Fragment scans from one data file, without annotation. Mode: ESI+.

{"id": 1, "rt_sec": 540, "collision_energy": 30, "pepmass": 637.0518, "Mz": [132.9403, 189.0681, 232.9856, 244.9796, 262.0054, 262.9904, 281.0005, 296.3355, 309.0666, 335.0267, 342.0021, 353.0372, 371.0478, 607.2316], "rel_int": [6, 6, 18, 22, 8, 41, 12, 6, 7, 89, 6, 100, 14, 7]}

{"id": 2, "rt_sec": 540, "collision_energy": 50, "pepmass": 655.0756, "Mz": [136.0617, 178.2247, 191.9962, 207.9914, 232.9857, 233.9707, 250.0018, 251.9814, 262.9972, 265.0124, 273.0420, 290.9921, 298.0382, 309.0027], "rel_int": [21, 7, 10, 71, 15, 12, 9, 16, 29, 18, 10, 100, 12, 8]}

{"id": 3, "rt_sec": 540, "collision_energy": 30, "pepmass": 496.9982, "Mz": [83.0219, 248.9507, 266.9615, 284.9718, 285.9320, 287.1007, 295.0243, 296.0225, 321.1924, 357.0099, 375.0193, 393.0302, 436.9652, 454.9765], "rel_int": [24, 10, 35, 10, 10, 7, 5, 100, 9, 12, 30, 5, 4, 12]}

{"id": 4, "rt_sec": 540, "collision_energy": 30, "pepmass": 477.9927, "Mz": [51.9246, 239.1183, 248.9510, 264.1577, 266.9616, 284.9721, 293.0466, 301.3615, 302.0560, 302.1002, 357.0087, 375.0194, 393.0298, 454.9769], "rel_int": [4, 4, 26, 4, 100, 39, 7, 4, 6, 4, 21, 62, 18, 9]}

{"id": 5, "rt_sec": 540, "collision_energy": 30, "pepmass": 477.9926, "Mz": [107.0495, 239.1177, 248.9512, 266.9617, 284.9723, 293.0469, 302.0551, 302.1021, 302.1375, 320.0255, 357.0089, 375.0196, 393.0301, 454.9768], "rel_int": [6, 5, 24, 100, 32, 6, 6, 11, 27, 5, 27, 71, 22, 6]}

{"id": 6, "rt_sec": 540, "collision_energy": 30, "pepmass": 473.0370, "Mz": [104.1018, 178.2290, 226.9692, 244.9798, 262.9901, 277.0056, 281.0008, 295.0245, 296.0225, 296.1855, 335.0266, 353.0375, 371.0498, 467.8411], "rel_int": [3, 4, 4, 50, 100, 4, 20, 6, 35, 5, 36, 39, 4, 4]}

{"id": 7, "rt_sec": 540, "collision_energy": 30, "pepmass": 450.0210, "Mz": [70.0651, 154.8665, 176.1864, 220.0148, 244.9792, 262.9898, 273.0422, 274.0691, 274.1078, 274.1441, 281.0009, 353.0377, 373.1636, 373.7597], "rel_int": [7, 7, 7, 7, 13, 33, 15, 100, 51, 28, 17, 11, 8, 7]}

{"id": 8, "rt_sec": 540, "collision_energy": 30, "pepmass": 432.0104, "Mz": [98.9844, 127.0390, 129.0548, 160.0278, 178.2283, 181.0173, 199.0282, 226.9695, 244.9797, 256.0690, 262.9903, 281.0005, 335.0269, 353.0374], "rel_int": [4, 4, 4, 4, 6, 10, 9, 6, 53, 5, 100, 40, 11, 5]}

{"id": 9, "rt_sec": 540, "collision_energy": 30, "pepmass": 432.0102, "Mz": [58.0651, 69.8945, 170.9594, 181.0176, 199.0277, 226.9696, 244.0581, 244.9795, 256.0976, 262.9901, 281.0005, 335.0270, 353.0370, 408.9566], "rel_int": [8, 4, 4, 9, 6, 4, 6, 54, 4, 100, 27, 14, 10, 4]}

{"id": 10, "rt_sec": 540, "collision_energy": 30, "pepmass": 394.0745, "Mz": [98.0195, 100.0739, 143.0088, 199.0199, 218.0412, 218.1164, 219.0447, 250.9533, 252.0546, 293.0327, 330.9103, 348.9207, 370.8691, 394.0747], "rel_int": [2, 1, 8, 1, 100, 1, 5, 1, 3, 1, 3, 1, 2, 2]}

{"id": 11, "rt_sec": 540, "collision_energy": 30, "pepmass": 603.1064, "Mz": [239.0594, 244.9794, 257.0700, 262.9900, 275.0805, 299.0804, 327.0755, 337.0268, 355.0705, 409.0632, 415.0917, 427.0738, 433.1021, 445.0844], "rel_int": [17, 11, 38, 17, 8, 8, 13, 3, 8, 27, 16, 100, 4, 18]}

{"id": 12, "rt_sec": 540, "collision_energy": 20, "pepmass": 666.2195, "Mz": [58.0653, 232.9857, 233.9885, 280.1907, 398.9986, 456.2231, 478.2028], "rel_int": [10, 13, 1, 1, 1, 100, 1]}

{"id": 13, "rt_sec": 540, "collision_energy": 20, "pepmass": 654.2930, "Mz": [58.0653, 199.0379, 217.1049, 232.9858, 233.9891, 250.1805, 442.9817, 443.9843, 483.9973], "rel_int": [6, 2, 95, 19, 5, 100, 2, 2, 2]}

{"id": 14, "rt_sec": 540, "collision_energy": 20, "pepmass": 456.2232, "Mz": [58.0653, 280.1910, 296.0223, 438.2127, 456.2233], "rel_int": [64, 5, 1, 1, 100]}

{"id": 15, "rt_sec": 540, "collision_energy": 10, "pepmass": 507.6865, "Mz": [102.0543, 130.0488, 136.0748, 148.0596, 149.0628, 265.1153, 266.1186, 297.0600, 434.1597, 434.6608, 493.6888, 498.6810, 499.1811, 507.6862], "rel_int": [1, 1, 2, 27, 1, 19, 2, 1, 7, 2, 1, 3, 1, 100]}

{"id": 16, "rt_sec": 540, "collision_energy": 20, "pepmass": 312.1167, "Mz": [151.0755, 195.0764, 225.0720, 226.0323, 232.0970, 243.0591, 269.0746, 271.0242, 284.1730, 288.9885, 289.0341, 306.9992, 312.1168], "rel_int": [1, 1, 2, 1, 1, 2, 6, 1, 1, 1, 1, 1, 100]}

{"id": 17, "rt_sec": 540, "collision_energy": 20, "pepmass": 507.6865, "Mz": [74.0050, 86.0956, 102.0541, 130.0490, 136.0749, 148.0596, 251.1020, 265.1154, 420.1621, 434.1595, 434.6609, 451.1441, 498.6808, 507.6862], "rel_int": [7, 39, 13, 13, 32, 100, 10, 52, 11, 29, 11, 10, 7, 28]}

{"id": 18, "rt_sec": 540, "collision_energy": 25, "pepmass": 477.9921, "Mz": [177.0548, 178.2267, 248.9507, 266.9615, 284.9722, 302.1022, 302.1374, 357.0086, 373.0039, 375.0191, 393.0292, 436.9653, 454.9761, 472.9864], "rel_int": [4, 4, 25, 91, 28, 8, 6, 40, 4, 100, 26, 39, 86, 36]}

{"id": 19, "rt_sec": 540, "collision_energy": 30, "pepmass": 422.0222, "Mz": [121.0286, 193.1222, 208.0283, 226.0388, 234.0075, 244.0493, 244.9792, 246.0750, 246.1125, 252.0181, 262.9899, 270.0286, 275.0343], "rel_int": [100, 1, 15, 22, 15, 3, 1, 3, 18, 93, 3, 52, 1]}

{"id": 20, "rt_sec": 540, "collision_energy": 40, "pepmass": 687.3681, "Mz": [58.0653, 217.1185, 232.1698, 250.1804], "rel_int": [100, 1, 2, 24]}

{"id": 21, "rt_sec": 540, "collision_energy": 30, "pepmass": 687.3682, "Mz": [58.0653, 232.1697, 250.1804, 314.1713], "rel_int": [65, 2, 100, 3]}

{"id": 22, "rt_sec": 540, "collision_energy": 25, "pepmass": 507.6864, "Mz": [74.0054, 84.0439, 86.0959, 88.0388, 102.0545, 130.0494, 136.0752, 148.0600, 247.0200, 249.0536, 251.1023, 265.1155, 275.0151, 451.1442], "rel_int": [18, 12, 75, 12, 23, 25, 52, 100, 10, 15, 17, 90, 14, 9]}

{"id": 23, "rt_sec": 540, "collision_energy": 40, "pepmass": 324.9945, "Mz": [93.0367, 121.0649, 150.9843, 162.9843, 178.9793, 180.9949, 194.9741, 196.9898, 204.0109, 207.1130, 212.9847, 215.0004, 220.0058, 222.0215], "rel_int": [4, 3, 4, 4, 4, 100, 3, 63, 45, 5, 3, 14, 3, 62]}

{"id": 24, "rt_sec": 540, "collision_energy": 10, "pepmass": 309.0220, "Mz": [226.9688, 244.9794, 262.9899, 267.9954, 281.0005, 286.0059, 300.0217, 304.0165, 309.0220], "rel_int": [5, 31, 67, 63, 24, 100, 1, 27, 2]}

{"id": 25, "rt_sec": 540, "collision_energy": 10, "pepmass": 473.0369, "Mz": [178.2274, 296.0227, 335.0267, 352.0529, 353.0372, 371.0478, 393.0063, 414.9842, 432.0100, 432.9937, 450.0208, 451.0047, 455.9368, 468.0310], "rel_int": [2, 4, 20, 3, 19, 4, 1, 7, 31, 16, 100, 5, 1, 30]}

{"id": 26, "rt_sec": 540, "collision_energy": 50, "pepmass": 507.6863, "Mz": [70.0644, 74.0052, 84.0437, 86.0957, 88.0386, 102.0543, 112.0863, 115.0859, 130.0492, 131.9929, 136.0751, 148.0598, 251.1020, 303.1447], "rel_int": [97, 42, 53, 61, 36, 21, 43, 23, 35, 21, 100, 23, 27, 44]}

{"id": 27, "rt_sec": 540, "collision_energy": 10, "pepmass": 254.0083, "Mz": [174.0520, 236.0916, 254.0085], "rel_int": [100, 2, 27]}

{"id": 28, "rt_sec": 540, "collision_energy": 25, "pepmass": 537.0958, "Mz": [291.0755, 295.0244, 349.0811], "rel_int": [2, 2, 100]}

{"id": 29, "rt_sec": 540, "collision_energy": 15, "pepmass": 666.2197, "Mz": [232.9857, 456.2230, 489.0459], "rel_int": [4, 100, 1]}

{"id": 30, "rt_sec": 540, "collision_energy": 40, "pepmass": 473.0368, "Mz": [70.0652, 163.0069, 178.2273, 181.0175, 199.0281, 226.9693, 244.9795, 262.9901, 281.0007, 295.0242, 296.0224, 335.0267, 353.0370], "rel_int": [1, 3, 2, 20, 25, 5, 50, 100, 29, 3, 27, 1, 1]}

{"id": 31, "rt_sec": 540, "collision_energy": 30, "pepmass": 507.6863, "Mz": [74.0055, 84.0440, 86.0960, 88.0389, 102.0546, 130.0494, 136.0753, 148.0600, 247.0202, 249.0537, 251.1023, 265.1156, 275.0152, 320.1714], "rel_int": [32, 25, 100, 22, 32, 41, 73, 99, 20, 25, 21, 64, 19, 13]}

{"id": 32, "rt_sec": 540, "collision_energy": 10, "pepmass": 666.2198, "Mz": [232.9857, 456.2230, 478.2044, 489.0458, 666.2197], "rel_int": [2, 100, 2, 2, 8]}

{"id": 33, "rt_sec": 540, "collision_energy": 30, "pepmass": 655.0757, "Mz": [136.0619, 177.0546, 232.9855, 290.9924, 291.0289, 298.0387, 309.0031, 322.0232, 333.0028, 335.0186, 340.0341, 347.0190, 405.0225, 423.0343], "rel_int": [21, 11, 21, 100, 9, 15, 21, 21, 16, 8, 8, 21, 21, 12]}

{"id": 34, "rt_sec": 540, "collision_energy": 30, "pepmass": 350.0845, "Mz": [85.0277, 99.0434, 121.0278, 127.0384, 174.0521, 175.0555, 194.0121, 208.0277, 215.9963, 224.0001, 234.0070, 249.9794, 252.0176, 270.0284], "rel_int": [3, 7, 2, 13, 100, 5, 2, 4, 2, 5, 13, 3, 19, 6]}

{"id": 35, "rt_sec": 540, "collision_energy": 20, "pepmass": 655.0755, "Mz": [136.0620, 268.1042, 290.9925, 322.0233, 335.0186, 340.0338, 377.9959, 405.0245, 405.0602, 423.0347, 430.0811, 441.0453, 467.0610, 510.0382], "rel_int": [43, 37, 43, 33, 40, 26, 26, 100, 19, 97, 30, 73, 42, 20]}

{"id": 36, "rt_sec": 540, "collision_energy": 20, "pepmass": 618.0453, "Mz": [272.0097, 314.0198, 326.0207, 327.9992, 342.0156, 350.0200, 362.0564, 368.0306, 370.0101, 372.0260, 384.0254, 412.0204, 430.0315, 442.0133], "rel_int": [21, 71, 13, 17, 13, 15, 90, 10, 14, 11, 9, 10, 100, 36]}

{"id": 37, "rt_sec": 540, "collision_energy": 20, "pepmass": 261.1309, "Mz": [261.1311], "rel_int": [100]}

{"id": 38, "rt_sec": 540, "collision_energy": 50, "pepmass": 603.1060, "Mz": [56.9648, 112.9910, 131.0016, 149.0121, 163.0068, 181.0173, 199.0278, 213.0799, 221.0485, 239.0591, 244.9791, 257.0697, 262.9897, 275.0803], "rel_int": [6, 7, 15, 7, 5, 29, 39, 6, 6, 67, 24, 100, 34, 14]}

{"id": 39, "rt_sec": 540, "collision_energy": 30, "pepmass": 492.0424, "Mz": [61.0396, 223.0392, 241.0499, 244.9798, 259.0755, 260.0788, 262.9900, 274.0417, 278.0884, 287.0011, 305.0117, 316.1181, 322.0783, 323.0223], "rel_int": [7, 10, 11, 15, 8, 12, 22, 9, 3, 70, 100, 3, 3, 20]}

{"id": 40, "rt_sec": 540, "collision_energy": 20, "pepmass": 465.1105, "Mz": [252.0182, 259.9681, 270.0287, 277.0963, 350.9990, 385.0709, 403.0831, 465.1108], "rel_int": [1, 1, 1, 59, 1, 7, 1, 100]}

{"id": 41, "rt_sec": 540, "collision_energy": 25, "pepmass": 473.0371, "Mz": [244.9798, 262.0065, 262.9902, 281.0005, 295.0240, 296.0226, 335.0267, 353.0374, 371.0483, 375.9797], "rel_int": [39, 6, 78, 22, 11, 67, 100, 98, 19, 7]}

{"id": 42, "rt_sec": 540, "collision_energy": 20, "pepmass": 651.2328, "Mz": [148.1122, 178.2267, 192.1018, 209.1285, 232.9852, 322.0923, 330.1480, 354.1814, 383.0185, 463.1516, 530.2136], "rel_int": [3, 3, 2, 14, 6, 4, 5, 12, 2, 5, 100]}

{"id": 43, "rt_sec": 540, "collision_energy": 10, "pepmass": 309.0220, "Mz": [226.9692, 244.9795, 262.9900, 267.9952, 281.0005, 286.0059, 295.0165, 299.0112, 300.0216, 304.0165, 309.0221], "rel_int": [2, 3, 36, 6, 69, 74, 2, 5, 1, 100, 4]}

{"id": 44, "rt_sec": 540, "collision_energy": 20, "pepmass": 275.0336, "Mz": [160.9983, 184.9906, 196.1122, 197.1156, 208.0282, 219.0428, 226.0388, 232.0143, 234.0077, 244.0495, 247.0377, 252.0181, 270.0286, 275.0329], "rel_int": [10, 9, 9, 12, 37, 9, 61, 20, 16, 9, 32, 100, 61, 78]}

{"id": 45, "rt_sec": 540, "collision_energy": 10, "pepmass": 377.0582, "Mz": [166.0861, 189.0436, 207.0538, 297.0190, 297.0792, 297.0999, 331.1399, 354.0393, 359.1348, 377.0577], "rel_int": [1, 1, 1, 2, 1, 1, 1, 1, 1, 100]}

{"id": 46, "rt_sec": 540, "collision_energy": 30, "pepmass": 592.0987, "Mz": [105.0332, 118.0647, 208.0047, 226.0150, 268.0407, 286.0509, 310.0382, 311.0416, 323.0461, 325.0617, 328.0484, 329.0519, 341.0555, 343.0723], "rel_int": [5, 23, 13, 2, 7, 2, 3, 3, 2, 100, 3, 4, 4, 22]}

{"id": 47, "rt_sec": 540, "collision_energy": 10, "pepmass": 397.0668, "Mz": [105.0330, 114.0656, 180.0641, 202.0458, 210.0424, 218.0196, 218.0407, 221.0401, 236.0210, 254.0314, 327.0987, 353.0779, 371.0888, 397.0676], "rel_int": [2, 1, 7, 13, 3, 6, 14, 5, 14, 16, 12, 7, 1, 100]}

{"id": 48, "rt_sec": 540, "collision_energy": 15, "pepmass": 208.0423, "Mz": [69.0337, 84.9596, 95.0488, 102.9698, 104.0490, 105.0330, 106.0363, 125.9853, 134.0591, 143.9956, 162.0535, 167.0549, 190.1058, 192.0315], "rel_int": [2, 58, 5, 7, 7, 100, 4, 19, 6, 16, 29, 66, 4, 5]}

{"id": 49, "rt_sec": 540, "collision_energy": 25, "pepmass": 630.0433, "Mz": [234.0069, 252.0173, 270.0281, 280.0124, 294.0280, 312.0387, 322.0229, 331.9742, 350.0179, 374.0543, 375.0575, 392.0645, 410.0391, 454.0113], "rel_int": [26, 83, 29, 7, 100, 14, 21, 24, 46, 98, 11, 14, 35, 12]}

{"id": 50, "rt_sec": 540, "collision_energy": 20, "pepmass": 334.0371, "Mz": [207.9930, 226.0038, 249.0197, 251.9832, 269.0340, 269.8721, 269.9936, 277.9863, 287.8828, 288.8808, 293.0099, 295.9970, 311.0206, 311.0538], "rel_int": [10, 29, 61, 31, 11, 13, 86, 49, 9, 9, 64, 71, 100, 23]}

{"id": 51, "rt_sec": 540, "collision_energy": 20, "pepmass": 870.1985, "Mz": [58.0653, 232.9858, 280.1911, 456.2235], "rel_int": [18, 5, 15, 100]}

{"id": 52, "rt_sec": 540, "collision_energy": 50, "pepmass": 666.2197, "Mz": [58.0653, 153.0284, 178.2268, 232.9854], "rel_int": [100, 2, 3, 2]}

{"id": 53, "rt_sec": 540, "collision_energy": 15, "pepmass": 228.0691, "Mz": [132.0572, 149.0838, 200.0144, 205.0181, 228.0690], "rel_int": [1, 1, 2, 2, 100]}

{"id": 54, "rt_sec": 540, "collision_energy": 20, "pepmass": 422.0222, "Mz": [121.0287, 234.0080, 246.1127, 251.0806, 252.0183, 252.0842, 270.0288, 284.0446, 288.0392, 293.0447, 360.0759, 383.0106, 398.9998, 422.0213], "rel_int": [34, 2, 4, 4, 8, 4, 100, 3, 9, 6, 3, 2, 2, 3]}

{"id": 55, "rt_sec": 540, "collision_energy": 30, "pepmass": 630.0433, "Mz": [234.0068, 252.0174, 253.0208, 270.0281, 280.0122, 294.0280, 295.0315, 312.0387, 322.0229, 331.9741, 350.0178, 374.0543, 375.0578, 410.0391], "rel_int": [30, 100, 5, 33, 6, 47, 3, 8, 10, 5, 11, 27, 3, 3]}

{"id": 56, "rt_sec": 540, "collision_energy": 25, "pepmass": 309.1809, "Mz": [70.0643, 81.0327, 96.0436, 121.0277, 150.0908, 188.9714, 224.0007, 229.0969, 233.9607, 241.1544, 249.9795, 263.0179, 267.9900, 309.1809], "rel_int": [6, 100, 9, 10, 48, 4, 7, 7, 9, 6, 6, 5, 6, 54]}

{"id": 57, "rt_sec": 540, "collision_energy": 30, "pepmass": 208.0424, "Mz": [69.0337, 84.9596, 95.0489, 102.9699, 104.0490, 105.0331, 106.0365, 125.9854, 134.0590, 143.9958, 162.0537, 167.0550, 190.1059, 192.0316], "rel_int": [3, 73, 8, 8, 8, 100, 6, 13, 5, 7, 28, 56, 13, 8]}

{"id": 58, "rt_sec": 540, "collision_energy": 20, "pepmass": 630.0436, "Mz": [234.0066, 252.0174, 270.0283, 294.0281, 312.0387, 322.0232, 331.9742, 350.0180, 374.0544, 375.0574, 392.0645, 410.0391, 411.0416, 454.0110], "rel_int": [7, 17, 6, 53, 9, 10, 22, 41, 96, 10, 12, 100, 10, 51]}

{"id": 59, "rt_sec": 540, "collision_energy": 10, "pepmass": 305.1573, "Mz": [305.1572], "rel_int": [100]}

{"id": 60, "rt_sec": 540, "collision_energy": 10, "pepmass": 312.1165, "Mz": [311.1078, 311.1456, 311.2015, 311.2941, 312.1165, 312.1937, 312.3262], "rel_int": [1, 5, 1, 1, 100, 1, 2]}

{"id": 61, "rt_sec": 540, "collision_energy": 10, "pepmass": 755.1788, "Mz": [397.0673, 415.0778, 576.1243], "rel_int": [100, 37, 71]}

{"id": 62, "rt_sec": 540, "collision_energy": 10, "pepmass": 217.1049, "Mz": [217.1049], "rel_int": [100]}

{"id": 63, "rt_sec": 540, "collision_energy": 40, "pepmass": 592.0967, "Mz": [101.9632, 105.0331, 118.0644, 130.0643, 150.9830, 182.9725, 200.9830, 208.0039, 209.9832, 226.0144, 268.0397, 286.0503, 325.0607, 343.0713], "rel_int": [4, 25, 100, 5, 6, 7, 5, 57, 5, 8, 16, 5, 19, 14]}

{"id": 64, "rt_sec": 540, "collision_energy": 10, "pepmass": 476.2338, "Mz": [182.0959, 283.1747, 284.1783, 441.1962, 459.2064, 476.2333], "rel_int": [3, 100, 7, 5, 1, 33]}

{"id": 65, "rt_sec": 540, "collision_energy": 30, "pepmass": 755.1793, "Mz": [192.0314, 210.0420, 218.0103, 228.0523, 236.0210, 254.0314, 272.0417, 327.0988, 345.1093, 353.0780, 358.0563, 371.0882, 397.0674, 415.0778], "rel_int": [11, 29, 7, 6, 70, 100, 6, 60, 10, 15, 5, 5, 85, 30]}

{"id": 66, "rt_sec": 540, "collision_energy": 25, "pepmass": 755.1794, "Mz": [192.0316, 210.0421, 218.0103, 236.0211, 254.0315, 327.0989, 345.1091, 353.0780, 371.0882, 397.0675, 415.0779], "rel_int": [1, 3, 2, 16, 20, 16, 3, 9, 3, 100, 32]}

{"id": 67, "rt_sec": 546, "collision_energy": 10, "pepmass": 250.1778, "Mz": [58.0654, 250.1779], "rel_int": [100, 42]}

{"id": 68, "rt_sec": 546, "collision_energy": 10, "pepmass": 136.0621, "Mz": [91.0546, 136.0619], "rel_int": [1, 100]}

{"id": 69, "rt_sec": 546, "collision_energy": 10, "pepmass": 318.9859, "Mz": [178.2261, 204.0867, 234.0198, 239.0291, 275.0326, 277.0500, 277.9854, 278.0108, 295.9961, 296.0642, 301.0375, 301.0701, 301.2150, 318.9858], "rel_int": [3, 2, 5, 33, 6, 3, 8, 3, 13, 3, 2, 3, 2, 100]}

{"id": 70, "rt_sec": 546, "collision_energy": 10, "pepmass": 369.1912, "Mz": [175.1485, 178.2258, 193.0499, 248.0392, 249.0333, 286.9666, 287.0013, 304.9778, 305.0120, 323.0230, 327.9929, 328.0281, 351.1812, 369.1911], "rel_int": [29, 5, 6, 5, 6, 4, 60, 6, 100, 25, 8, 5, 6, 7]}

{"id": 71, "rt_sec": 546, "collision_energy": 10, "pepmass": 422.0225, "Mz": [121.0283, 160.8941, 178.2262, 211.1327, 234.0078, 246.0750, 252.0182, 270.0288, 306.0183, 342.0645, 360.0752, 398.9144, 398.9994, 422.0215], "rel_int": [10, 5, 5, 8, 5, 6, 45, 21, 7, 31, 12, 5, 26, 100]}

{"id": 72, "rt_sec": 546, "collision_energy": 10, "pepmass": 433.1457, "Mz": [61.0398, 137.0596, 179.0704, 197.0807, 211.0036, 228.0300, 237.0715, 257.0997, 257.1137, 293.1811, 337.0913, 342.9668, 415.0781, 433.1454], "rel_int": [100, 5, 34, 7, 7, 8, 20, 4, 19, 3, 6, 3, 5, 12]}

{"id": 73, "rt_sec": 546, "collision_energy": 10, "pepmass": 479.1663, "Mz": [69.9485, 116.8886, 128.1408, 157.8258, 175.9897, 283.1575, 303.0873, 370.7232, 446.9123, 455.9780, 469.7312, 473.9883, 474.9825, 479.1651], "rel_int": [2, 2, 2, 2, 2, 2, 3, 2, 2, 6, 2, 4, 2, 100]}

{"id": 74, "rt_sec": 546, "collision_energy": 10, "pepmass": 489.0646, "Mz": [275.0697, 300.9954, 301.0505, 319.0602, 337.0716, 350.9997, 368.0258, 428.3321, 448.0371, 465.9919, 466.0489, 484.0601, 487.0763, 489.0646], "rel_int": [5, 3, 3, 29, 8, 3, 11, 3, 14, 11, 10, 4, 3, 100]}

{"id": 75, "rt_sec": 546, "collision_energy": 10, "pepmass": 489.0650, "Mz": [76.8827, 301.0493, 319.0607, 337.0700, 350.9985, 368.0251, 409.0876, 415.0268, 429.0305, 447.9830, 448.0377, 465.9924, 466.0490, 489.0639], "rel_int": [2, 7, 25, 4, 2, 6, 2, 4, 2, 2, 6, 4, 8, 100]}

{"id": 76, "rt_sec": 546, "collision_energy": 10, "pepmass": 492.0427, "Mz": [61.0398, 262.9667, 287.0015, 303.9936, 305.0118, 323.0233, 371.0251, 384.9685, 395.0589, 413.0694, 450.9797, 468.9917, 475.0153, 492.0432], "rel_int": [5, 5, 82, 8, 100, 18, 10, 7, 63, 19, 6, 16, 13, 16]}

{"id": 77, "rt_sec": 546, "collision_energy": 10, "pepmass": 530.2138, "Mz": [96.1308, 118.9265, 178.2281, 195.0678, 319.0621, 332.2122, 382.3954, 450.0590, 451.0201, 451.0624, 489.0637, 505.7047, 507.0746, 530.2128], "rel_int": [2, 2, 3, 2, 2, 2, 2, 9, 2, 2, 43, 2, 19, 100]}

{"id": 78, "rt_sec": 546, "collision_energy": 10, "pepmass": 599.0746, "Mz": [57.0067, 114.9193, 133.1754, 173.1477, 239.0092, 262.0090, 274.1557, 298.2376, 411.0600, 423.0422, 441.0532, 449.2584, 542.8577, 599.0739], "rel_int": [3, 3, 3, 3, 3, 3, 3, 3, 22, 16, 15, 3, 3, 100]}

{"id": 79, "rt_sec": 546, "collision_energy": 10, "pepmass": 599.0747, "Mz": [130.9222, 134.0338, 226.2061, 236.2772, 244.7252, 276.7923, 411.0599, 423.0420, 439.2001, 441.0526, 460.6790, 528.0472, 595.8577, 599.0740], "rel_int": [2, 2, 2, 2, 1, 1, 26, 20, 2, 14, 2, 2, 2, 100]}

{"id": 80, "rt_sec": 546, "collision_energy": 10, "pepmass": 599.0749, "Mz": [171.9118, 172.1110, 214.8094, 232.9851, 237.9859, 294.2350, 397.8640, 411.0603, 423.0423, 439.4666, 441.0531, 456.1880, 554.5165, 599.0742], "rel_int": [2, 2, 2, 2, 2, 2, 2, 26, 20, 2, 12, 2, 2, 100]}

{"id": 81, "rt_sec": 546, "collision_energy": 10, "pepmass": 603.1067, "Mz": [111.0421, 114.1391, 116.8683, 191.0085, 223.2668, 307.0870, 313.8797, 319.8877, 415.0326, 427.0736, 445.0853, 447.7996, 478.5004, 603.1064], "rel_int": [2, 2, 1, 2, 2, 1, 2, 2, 2, 23, 6, 2, 2, 100]}

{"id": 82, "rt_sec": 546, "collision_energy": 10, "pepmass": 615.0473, "Mz": [104.0379, 113.8625, 138.9327, 161.0766, 165.1776, 232.9855, 311.0220, 331.9371, 359.0575, 426.9554, 427.0324, 427.0663, 439.0143, 615.0405], "rel_int": [2, 2, 2, 2, 2, 4, 3, 2, 11, 3, 68, 3, 100, 11]}

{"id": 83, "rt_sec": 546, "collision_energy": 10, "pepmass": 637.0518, "Mz": [72.0171, 89.1094, 98.9754, 159.0845, 177.0550, 194.8210, 256.2733, 432.0095, 435.4633, 450.0209, 468.0318, 480.8501, 532.3802, 540.0682], "rel_int": [5, 4, 4, 3, 7, 5, 5, 32, 5, 100, 37, 6, 5, 19]}

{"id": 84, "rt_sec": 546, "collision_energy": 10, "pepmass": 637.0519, "Mz": [56.9953, 193.1027, 232.9859, 254.7185, 328.3378, 399.9594, 432.0099, 450.0209, 468.0316, 478.5428, 515.9796, 540.0687, 543.2203, 558.0770], "rel_int": [3, 4, 8, 3, 4, 3, 30, 100, 48, 3, 3, 20, 3, 4]}

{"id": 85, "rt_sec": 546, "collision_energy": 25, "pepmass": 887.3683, "Mz": [58.0653, 177.0551, 232.9861, 258.1859, 274.0926, 285.2190, 329.7368, 355.3914, 456.2241, 457.2308, 596.2707, 684.7728, 756.0236, 820.2249], "rel_int": [12, 7, 14, 100, 8, 6, 6, 6, 10, 6, 76, 6, 5, 6]}

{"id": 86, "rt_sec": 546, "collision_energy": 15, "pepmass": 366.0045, "Mz": [155.1074, 177.9899, 178.2269, 190.0865, 196.0006, 222.0215, 226.0152, 245.0147, 283.9684, 286.0486, 301.9797, 305.9722, 323.9830, 366.0056], "rel_int": [5, 100, 7, 7, 49, 5, 4, 16, 19, 7, 6, 29, 16, 6]}

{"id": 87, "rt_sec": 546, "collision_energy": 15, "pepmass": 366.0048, "Mz": [155.0702, 173.0813, 177.9900, 190.1441, 196.0005, 226.0145, 245.0145, 262.9998, 283.9679, 286.0474, 301.9791, 305.9720, 323.9820, 366.0047], "rel_int": [3, 5, 100, 4, 44, 5, 11, 6, 16, 5, 6, 28, 15, 4]}

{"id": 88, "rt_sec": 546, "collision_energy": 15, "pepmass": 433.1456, "Mz": [61.0398, 137.0597, 179.0704, 197.0804, 211.0034, 237.0709, 257.0791, 257.1139, 336.0294, 337.0915, 354.0401, 371.0659, 373.9939, 415.0764], "rel_int": [100, 10, 35, 5, 9, 3, 4, 4, 6, 4, 3, 3, 3, 6]}

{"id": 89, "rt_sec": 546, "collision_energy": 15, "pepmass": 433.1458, "Mz": [61.0398, 82.0075, 137.0600, 138.0286, 179.0701, 197.0804, 206.0652, 211.0033, 237.0717, 257.0789, 336.0289, 354.0397, 378.9518, 415.0772], "rel_int": [100, 5, 10, 5, 28, 9, 5, 18, 7, 8, 12, 7, 5, 8]}

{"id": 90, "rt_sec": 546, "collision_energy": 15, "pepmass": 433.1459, "Mz": [61.0398, 137.0597, 149.0705, 178.2277, 179.0704, 197.0804, 211.0044, 237.0714, 257.0432, 298.3114, 337.0911, 354.0393, 415.0767, 429.4591], "rel_int": [100, 8, 2, 8, 33, 6, 9, 7, 3, 2, 4, 2, 6, 2]}

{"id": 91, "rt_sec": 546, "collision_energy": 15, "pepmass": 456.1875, "Mz": [185.0965, 203.1068, 244.1342, 262.1442, 280.1187, 280.1548, 285.9330, 286.1398, 296.0224, 297.0222, 353.0378, 375.9789, 438.1763, 456.1884], "rel_int": [8, 4, 9, 100, 4, 3, 3, 3, 36, 6, 4, 7, 17, 12]}

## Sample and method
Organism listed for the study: Homo sapiens
Dataset: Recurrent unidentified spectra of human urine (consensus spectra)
